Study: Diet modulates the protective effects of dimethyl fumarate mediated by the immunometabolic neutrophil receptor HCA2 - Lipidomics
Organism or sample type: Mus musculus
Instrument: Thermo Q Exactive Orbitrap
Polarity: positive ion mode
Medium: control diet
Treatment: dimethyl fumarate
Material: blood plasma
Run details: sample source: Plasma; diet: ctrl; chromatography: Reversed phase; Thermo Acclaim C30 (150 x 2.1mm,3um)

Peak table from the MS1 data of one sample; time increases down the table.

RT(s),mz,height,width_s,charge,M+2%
176,963.9314,1.0e6,11,-,-
176,703.1178,1.0e6,12,-,-
176,846.8656,9.6e5,15,-,-
179,928.5794,7.4e6,24,3,-
179,957.9299,5.1e6,15,3,-
179,825.8521,4.7e6,30,-,-
179,767.4845,3.8e6,34,-,-
179,745.2194,3.6e6,35,-,-
179,723.2066,3.5e6,24,1,-
179,701.1940,3.2e6,30,2,-
179,755.9750,3.2e6,14,2,-
179,723.4575,3.0e6,18,-,-
179,879.2113,2.1e6,25,-,-
179,890.8912,1.7e6,15,-,-
179,908.5636,1.7e6,14,-,-
179,615.0659,1.4e6,11,-,-
179,630.0757,1.4e6,11,-,-
179,934.9170,1.0e6,15,-,-
179,689.1116,9.5e5,18,-,-
182,913.9046,9.9e6,20,3,-
182,459.2451,9.4e6,27,1,-
182,811.5112,8.0e6,20,1,-
182,869.8787,7.6e6,25,3,-
182,884.5541,7.5e6,29,3,-
182,899.2296,7.4e6,23,3,-
182,943.2548,5.2e6,27,3,-
182,1014.1491,4.9e6,22,1,-
182,426.3543,4.4e6,15,-,-
182,1002.9595,3.1e6,14,-,-
182,841.5316,3.0e6,37,3,-
182,690.1870,2.9e6,25,-,-
182,972.6057,2.8e6,27,3,-
182,765.9821,2.4e6,18,-,-
182,891.5704,2.2e6,15,2,-
182,935.5954,1.8e6,17,1,-
182,825.5317,1.7e6,20,-,-
184,840.8624,8.2e6,33,1,-
184,820.5118,5.3e6,15,-,-
184,886.5663,2.8e6,25,-,-
184,700.9430,2.6e6,27,-,-
184,1275.3228,2.6e6,14,-,-
184,835.1872,2.5e6,30,-,-
184,1521.9816,2.1e6,20,2,-
184,864.8725,2.1e6,34,-,-
184,893.5524,2.0e6,15,-,-
184,805.8369,1.9e6,22,-,-
184,313.2712,1.9e6,19,-,-
184,952.9234,1.6e6,20,-,-
184,886.9005,1.5e6,25,-,-
184,309.2764,1.5e6,62,-,-
184,667.9235,1.1e6,27,-,-
188,1509.4801,1.0e7,12,2,-
188,1261.3136,9.1e6,15,2,-
188,1029.6216,6.3e6,23,1,-
188,826.5218,4.8e6,41,-,-
188,2006.3058,3.3e6,9,-,-
188,1318.3130,2.6e6,19,-,-
188,1258.3044,2.4e6,9,2,-
188,849.5287,2.1e6,37,3,-
188,767.1515,2.1e6,36,-,-
188,1018.6296,2.0e6,9,-,-
188,768.4917,1.4e6,37,-,-
191,811.8462,4.7e6,25,-,-
191,811.1771,4.0e6,34,1,-
191,790.8279,1.8e6,30,-,-
191,668.1745,1.6e6,20,-,-
191,827.8655,1.6e6,34,-,-
193,826.1868,7.5e6,27,1,-
193,1534.9947,6.6e6,14,1,50
193,572.3672,6.4e6,13,1,-
193,841.1964,5.9e6,33,1,-
193,840.5283,5.6e6,40,-,-
193,1023.7193,3.4e6,19,-,-
193,781.8260,2.4e6,40,3,-
193,820.1772,1.6e6,43,-,-
193,752.8108,1.4e6,38,-,-
195,511.3854,5.7e6,12,-,-
195,796.5017,4.5e6,28,3,-
195,1040.1670,2.4e6,7,-,-
195,468.3865,2.0e6,7,-,-
195,1141.7097,1.1e6,13,-,-
198,826.8561,3.1e6,33,-,-
198,1052.6692,2.2e6,11,1,-
198,339.2867,1.3e6,13,-,-
198,791.8385,1.0e6,13,3,-
201,485.2606,1.0e7,16,1,-
201,551.3775,7.5e6,16,1,-
201,560.3077,3.9e6,16,-,-
201,762.4922,2.5e6,16,-,-
201,1069.1841,2.2e6,15,-,-
201,752.4770,1.8e6,8,-,-
201,492.3047,1.6e6,13,-,-
201,651.0927,1.5e6,11,3,-
201,1026.1623,1.3e6,13,-,-
201,924.0980,8.7e5,14,-,-
203,703.7905,7.1e6,16,3,-
203,487.3494,6.9e6,13,1,-
203,718.4657,5.5e6,18,3,-
203,480.3055,5.4e6,11,1,-
203,980.6306,4.7e6,19,2,-
